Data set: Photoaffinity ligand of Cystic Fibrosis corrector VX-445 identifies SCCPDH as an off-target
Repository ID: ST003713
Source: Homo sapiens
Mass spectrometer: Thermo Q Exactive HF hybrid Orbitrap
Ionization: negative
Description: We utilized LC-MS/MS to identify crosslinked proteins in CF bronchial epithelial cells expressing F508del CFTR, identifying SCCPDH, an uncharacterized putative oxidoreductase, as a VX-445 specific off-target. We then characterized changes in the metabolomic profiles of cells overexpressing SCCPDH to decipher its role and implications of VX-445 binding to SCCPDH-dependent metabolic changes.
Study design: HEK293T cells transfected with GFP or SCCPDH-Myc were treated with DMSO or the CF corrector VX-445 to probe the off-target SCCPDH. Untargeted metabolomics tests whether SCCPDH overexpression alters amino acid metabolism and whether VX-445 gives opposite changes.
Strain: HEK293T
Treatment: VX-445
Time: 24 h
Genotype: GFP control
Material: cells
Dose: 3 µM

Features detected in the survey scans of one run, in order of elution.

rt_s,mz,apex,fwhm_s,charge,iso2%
138,275.037,2.9e4,7,-,-
138,202.024,2.8e4,11,-,-
138,98.025,2.3e4,6,-,-
139,133.009,3.9e4,17,-,-
139,527.169,3.1e4,8,-,-
139,137.035,2.4e4,7,-,-
139,229.037,2.5e4,7,-,-
139,131.013,2.1e5,5,-,-
139,231.029,1.3e5,7,-,-
139,274.040,2.8e4,7,-,-
139,206.013,2.8e4,11,-,-
140,124.121,6.1e4,4,-,-
140,167.127,2.4e4,4,-,-
140,179.015,4.8e4,2,-,-
140,230.033,9.0e4,7,-,-
140,73.029,3.7e4,9,-,-
141,135.010,1.2e5,2,-,-
141,179.014,5.1e4,2,-,-
141,136.862,2.8e4,5,-,-
142,106.041,9.0e4,1,-,-
142,178.018,4.3e4,17,-,-
143,160.841,4.1e4,10,-,-
143,138.987,2.3e4,17,-,-
143,171.046,3.0e4,5,-,-
144,173.045,6.0e4,8,-,-
144,179.014,5.6e4,4,-,-
144,259.061,2.3e4,6,-,-
144,132.012,2.8e4,17,-,-
145,162.838,4.2e4,8,-,-
145,136.862,2.6e4,1,-,-
145,247.042,5.2e4,1,-,-
146,201.042,9.8e4,2,-,-
146,106.041,9.7e4,1,-,-
146,246.045,5.2e4,1,-,-
146,204.034,4.9e4,1,-,-
146,171.946,3.6e4,2,-,-
146,159.027,1.7e5,2,-,-
146,133.031,1.3e5,2,-,-
146,158.031,9.0e4,2,-,-
146,237.005,6.5e4,2,-,-
146,177.038,5.9e4,2,-,-
146,179.033,4.0e4,2,-,-
146,236.009,3.9e4,2,-,-
146,259.044,3.2e4,1,-,-
146,132.034,3.0e4,2,-,-
146,176.041,2.8e4,2,-,-
146,275.056,6.9e4,2,-,-
146,274.060,5.8e4,2,-,-
146,231.049,3.5e4,3,-,-
146,230.052,2.4e4,2,-,-
147,233.044,1.3e5,4,-,-
147,145.050,7.7e4,9,-,-
147,232.048,6.8e4,3,-,-
147,421.012,2.5e4,2,-,-
147,160.029,1.0e5,6,-,-
147,99.926,5.5e4,3,-,-
147,233.004,2.3e4,8,-,-
147,732.484,2.3e4,6,-,-
148,451.003,4.5e4,2,-,-
148,391.001,4.1e4,8,-,-
148,307.002,4.0e4,2,-,-
148,316.987,3.1e4,1,-,-
148,439.003,2.7e4,2,-,-
148,925.702,2.7e4,1,-,-
148,886.556,5.1e4,2,-,-
148,333.018,3.8e4,2,-,-
148,239.004,3.8e4,3,-,-
148,467.014,3.2e4,1,-,-
148,349.013,3.0e4,3,-,-
148,192.998,9.0e4,8,-,-
148,786.531,5.3e4,9,-,-
149,299.056,5.0e4,2,-,-
149,485.338,4.6e4,12,-,-
149,244.968,3.6e4,3,-,-
149,448.180,1.6e5,4,-,-
149,760.515,1.3e5,9,-,-
149,157.011,1.1e5,7,-,-
149,232.975,1.8e5,13,-,-
149,234.976,9.0e4,10,-,-
149,229.952,7.2e4,11,-,-
149,325.008,4.8e4,3,-,-
150,88.817,1.0e5,6,-,-
150,89.232,9.5e4,5,-,-
150,226.995,6.3e4,7,-,-
150,319.002,5.5e4,3,-,-
150,218.450,4.4e4,3,-,-
150,375.091,6.5e4,3,-,-
150,455.014,6.3e4,3,-,-
150,371.015,5.6e4,3,-,-
150,401.005,5.0e4,4,-,-
150,341.004,9.0e4,4,-,-
150,180.989,5.8e4,3,-,-
150,192.989,5.3e4,6,-,-
150,405.017,8.4e4,4,-,-
151,221.012,1.2e5,12,-,-
151,761.518,8.2e4,5,-,-
151,130.992,7.5e4,7,-,-
151,134.030,7.0e4,6,-,-
151,447.184,6.7e4,3,-,-
151,283.001,4.5e4,4,-,-
151,305.023,4.1e4,5,-,-
151,231.967,1.6e5,6,-,-
151,71.014,2.1e5,7,-,-
151,323.007,6.8e4,10,-,-
151,308.998,6.7e4,10,-,-
151,239.003,6.4e4,6,-,-
151,423.008,5.7e4,9,-,-
151,339.008,5.2e4,3,-,-
151,437.023,4.8e4,10,-,-
152,174.059,7.8e4,4,-,-
152,103.003,7.4e4,4,-,-
152,145.050,5.8e4,6,-,-
152,885.552,1.3e5,9,1,-
152,244.968,5.2e4,3,-,-
152,268.985,4.5e4,2,-,-
153,788.546,1.1e5,4,-,-
153,244.985,3.2e4,3,-,-
153,383.015,6.0e4,2,-,-
153,387.026,4.8e4,11,-,-
153,236.971,2.9e4,7,-,-
153,481.013,4.1e4,4,-,-
153,419.033,3.9e4,6,-,-
153,353.004,4.4e4,8,-,-
153,371.015,4.1e4,3,-,-
154,283.001,4.8e4,1,-,-
154,218.988,4.3e4,6,-,-
154,252.088,9.5e4,4,-,-
154,202.041,5.9e4,11,-,-
154,288.986,5.1e4,7,-,-
154,451.039,2.9e4,2,-,-
154,72.993,2.5e4,5,-,-
154,155.951,7.1e4,20,-,-
154,188.997,4.5e4,11,-,-
154,537.017,3.0e4,8,-,-
155,373.010,7.0e4,5,-,-
155,188.949,9.4e4,9,-,-
155,320.998,3.7e4,7,-,-
155,186.995,2.9e4,6,-,-
155,252.990,2.3e4,2,-,-
155,100.933,6.1e4,37,-,-
155,289.012,3.3e4,8,-,-
155,135.026,1.8e5,18,-,-
155,134.030,5.0e4,5,-,-
155,223.020,4.0e4,4,-,-
155,300.992,2.9e4,22,-,-
156,194.988,4.3e4,2,-,-
156,266.084,2.8e4,3,-,-
156,887.567,1.1e5,4,1,-
156,150.055,4.6e4,7,-,-
156,483.009,4.0e4,2,-,-
156,443.016,3.7e4,2,-,-
156,335.014,3.0e4,7,-,-
156,206.988,3.0e4,19,-,-
156,238.995,2.9e4,6,-,-
156,445.032,2.8e4,9,-,-
156,859.535,2.8e4,2,-,-
156,148.991,2.3e4,2,-,-
156,190.993,2.3e4,21,-,-
156,301.012,4.6e4,6,-,-
156,331.002,4.4e4,5,-,-
156,386.990,3.9e4,2,-,-
156,519.026,3.2e4,11,-,-
156,244.971,2.9e4,10,-,-
156,527.015,2.7e4,6,-,-
156,316.987,2.7e4,14,-,-
156,326.989,2.3e4,18,-,-
156,78.919,5.6e4,12,-,-
156,433.012,4.6e4,24,-,-
156,268.986,3.2e4,10,-,-
157,418.996,5.4e4,2,-,-
157,469.029,4.4e4,5,-,-
157,445.012,4.0e4,2,-,-
157,194.993,3.1e4,5,-,-
157,559.022,2.9e4,5,-,-
157,224.995,2.8e4,9,-,-
157,500.999,2.6e4,8,-,-
157,367.020,2.5e4,5,-,-
157,220.766,2.6e4,5,-,-
157,368.999,4.7e4,28,-,-
157,80.917,7.3e4,11,-,-
157,336.993,4.6e4,3,-,-
157,401.005,4.2e4,6,-,-
157,196.072,3.9e4,6,-,-
157,385.011,3.1e4,6,-,-
157,264.991,3.0e4,2,-,-
157,563.034,2.9e4,1,-,-
157,408.992,2.9e4,6,-,-
157,555.009,2.5e4,3,-,-
157,384.994,2.4e4,3,-,-
157,447.009,2.3e4,2,-,-
158,168.066,1.4e5,14,-,-
158,224.763,4.8e4,9,-,-
158,463.022,3.1e4,10,-,-
158,475.022,2.9e4,2,-,-
158,509.024,2.9e4,4,-,-
158,187.048,1.8e5,2,-,-
158,417.017,4.2e4,3,-,-
158,162.982,4.1e4,9,-,-
158,440.999,3.3e4,8,-,-
158,403.021,3.1e4,7,-,-
158,365.024,2.7e4,2,-,-
158,348.993,2.6e4,4,-,-
158,207.005,2.6e4,3,-,-
158,241.973,2.4e4,10,-,-
158,491.016,2.4e4,3,-,-
158,228.991,2.3e4,5,-,-
158,374.990,2.3e4,8,-,-
158,427.021,2.2e4,6,-,-
158,144.959,4.5e4,13,-,-
158,358.995,4.3e4,4,-,-
158,274.996,3.1e4,8,-,-
158,439.003,2.8e4,14,-,-
158,245.003,2.3e4,2,-,-
158,503.016,2.3e4,20,-,-
158,367.003,3.9e4,20,-,-
158,551.033,3.6e4,5,-,-
158,189.040,3.0e4,4,-,-
158,497.025,2.9e4,18,-,-
158,305.003,2.6e4,11,-,-
158,523.002,2.4e4,3,-,-
158,180.812,2.3e4,6,-,-
159,89.028,1.0e5,2,-,-
159,547.022,3.2e4,13,-,-
159,202.993,3.1e4,12,-,-
159,499.004,2.9e4,8,-,-
159,287.012,2.8e4,5,-,-
159,395.015,2.5e4,4,-,-
159,479.016,2.3e4,12,-,-
159,138.019,2.3e4,10,-,-
159,89.009,1.2e5,2,-,-
159,99.926,6.8e4,25,-,-
159,298.996,3.5e4,11,-,-
159,449.006,2.8e4,6,-,-
159,221.004,2.8e4,5,-,-
159,531.010,2.7e4,14,-,-
159,222.765,6.5e4,10,-,-
159,303.007,3.6e4,11,-,-
159,315.027,2.7e4,2,-,-
159,208.984,2.5e4,20,-,-
159,859.535,2.3e4,2,-,-
160,187.037,5.2e4,4,-,-
160,174.998,2.6e4,17,-,-
160,89.040,1.3e5,2,-,-
160,89.031,6.8e4,1,-,-
160,71.014,5.9e4,6,-,-
160,89.018,5.8e4,2,-,-
160,833.521,5.3e4,9,1,-
160,465.018,4.7e4,2,-,-
160,89.011,2.9e4,7,-,-
160,208.072,2.4e4,2,-,-
160,99.045,2.4e4,6,-,-
160,106.040,1.9e5,2,-,-
160,85.029,1.2e5,4,-,-
160,435.007,2.9e4,5,-,-
160,334.997,2.6e4,14,-,-
161,111.008,7.4e4,4,-,-
161,862.555,6.5e4,10,-,-
161,473.005,3.3e4,7,-,-
161,240.990,2.7e4,14,-,-
161,220.984,2.5e4,18,-,-
161,299.016,2.4e4,18,-,-
161,304.987,2.4e4,11,-,-
161,485.024,2.3e4,5,-,-
161,235.000,3.4e4,4,-,-
161,332.998,2.7e4,6,-,-
161,533.006,2.7e4,11,-,-
161,259.063,3.4e4,5,-,-
162,861.552,1.2e5,11,-,-
162,321.018,3.2e4,9,-,-
162,565.012,2.3e4,9,-,-
162,483.009,3.5e4,5,-,-
162,322.994,2.3e4,9,-,-
162,545.026,2.9e4,10,-,-
162,281.005,2.5e4,2,-,-
162,411.009,2.3e4,18,-,-
163,111.008,5.1e4,2,-,-
163,200.998,3.5e4,96,-,-
163,315.007,2.7e4,6,-,-
163,529.013,2.5e4,14,-,-
163,505.011,3.7e4,12,-,-
163,467.014,2.9e4,4,-,-
163,447.027,3.1e4,5,-,-
163,206.789,3.1e4,8,-,-
163,212.997,2.7e4,4,-,-
163,471.009,2.4e4,21,-,-
164,189.057,9.6e4,1,-,-
164,445.012,2.7e4,7,-,-
164,384.994,2.4e4,8,-,-
164,176.817,5.4e4,12,-,-
164,204.791,2.7e4,10,-,-
165,487.020,3.6e4,12,-,-
165,89.030,3.4e4,4,-,-
165,223.008,2.3e4,16,-,-
165,189.057,2.5e5,1,-,-
165,889.582,3.2e4,11,-,-
165,223.000,3.7e4,24,-,-
165,579.028,2.5e4,9,-,-
165,363.029,2.3e4,7,-,-
165,115.020,2.4e5,8,-,-
165,451.002,3.8e4,8,-,-
165,501.036,2.8e4,12,-,-
165,421.012,2.8e4,7,-,-
165,381.019,2.6e4,20,-,-
165,397.011,2.3e4,5,-,-
166,91.029,1.3e5,1,-,-
166,178.815,6.6e4,13,-,-
166,836.540,5.6e4,12,1,-
166,187.941,4.7e4,46,-,-
166,140.985,3.5e4,12,-,-
166,449.023,2.6e4,13,-,-
166,88.040,2.5e5,4,-,-
166,351.009,5.1e4,13,-,-
166,455.014,3.7e4,13,-,-
166,563.016,2.3e4,11,-,-
166,863.568,1.1e5,12,1,-
166,264.991,2.5e4,7,-,-
166,463.003,2.3e4,9,-,-
166,91.029,1.3e5,10,-,-
166,319.002,4.2e4,21,-,-
166,513.019,3.4e4,13,-,-
166,247.000,3.0e4,13,-,-
166,427.021,2.4e4,8,-,-
166,807.505,2.3e4,14,-,-
167,88.040,2.3e5,2,-,-
167,242.065,3.9e4,4,-,-
167,479.034,2.3e4,9,-,-
167,136.862,2.9e4,4,-,-
167,332.998,2.7e4,7,-,-
167,267.010,2.6e4,15,-,-
167,835.537,1.1e5,13,-,-
167,285.001,3.3e4,13,-,-
167,252.994,2.4e4,2,-,-
168,276.991,3.9e4,24,-,-
168,828.565,3.0e4,9,-,-
168,386.990,2.6e4,20,-,-
168,493.013,2.3e4,10,-,-
168,189.040,2.3e4,6,-,-
168,349.013,3.5e4,10,-,-
169,188.061,1.6e5,10,-,-
169,136.862,3.6e4,1,-,-
170,134.046,1.6e5,3,-,-
170,317.007,3.5e4,3,-,-
170,231.931,1.7e5,73,-,-
170,190.060,4.0e4,9,-,-
170,191.073,2.4e4,7,-,-
170,186.922,2.3e4,17,-,-
170,187.048,2.5e4,3,-,-
170,212.998,2.3e4,4,-,-
171,525.019,2.3e4,16,-,-
171,185.962,2.3e4,8,-,-
171,132.867,1.5e5,4,-,-
171,136.862,4.0e4,1,-,-
171,413.025,2.6e4,11,-,-
171,363.009,2.3e4,17,-,-
172,132.867,1.7e5,2,-,-
173,189.858,3.5e4,23,-,-
173,187.860,5.5e4,22,-,-
174,106.041,1.0e5,1,-,-
174,141.867,2.3e4,8,-,-
174,164.835,6.5e4,23,-,-
175,178.920,5.8e4,33,-,-
176,162.838,1.9e5,17,-,-
176,115.020,1.4e5,6,-,-
176,313.052,3.9e4,28,-,-
177,106.040,1.1e5,1,-,-
178,155.046,1.2e5,3,-,-
178,143.045,2.3e4,5,-,-
178,162.022,6.7e4,6,-,-
178,111.056,2.9e4,5,-,-
178,369.035,2.5e4,14,-,-
180,301.048,6.2e4,7,-,-
181,265.083,8.6e4,4,1,-
181,106.040,1.0e5,3,-,-
182,160.061,1.8e5,5,1,-
183,160.841,2.0e5,19,-,-
184,106.041,8.3e4,1,-,-
185,174.001,4.6e4,25,-,-
185,162.838,1.6e5,1,-,-
186,162.838,1.6e5,37,-,-
186,192.033,2.5e4,7,-,-
186,132.867,1.7e5,11,-,-
187,146.965,2.5e4,21,-,-
187,269.026,2.3e4,17,-,-
188,106.040,8.4e4,1,-,-
189,146.982,4.0e4,24,-,-
189,281.036,3.6e4,13,-,-
190,289.068,2.6e4,12,-,-
190,334.097,2.3e4,10,-,-
191,106.040,5.9e4,2,-,-
191,333.094,1.4e5,11,-,-
191,243.062,1.0e5,12,-,-
191,306.058,4.5e4,14,-,-
192,356.121,2.0e5,11,-,-
192,357.125,2.6e4,10,-,-
193,313.099,3.1e4,13,-,-
193,106.041,1.1e5,1,-,-
193,279.039,9.5e4,13,-,-
193,162.041,4.9e4,12,-,-
194,302.066,1.1e5,16,-,-
194,312.095,2.4e5,14,-,-
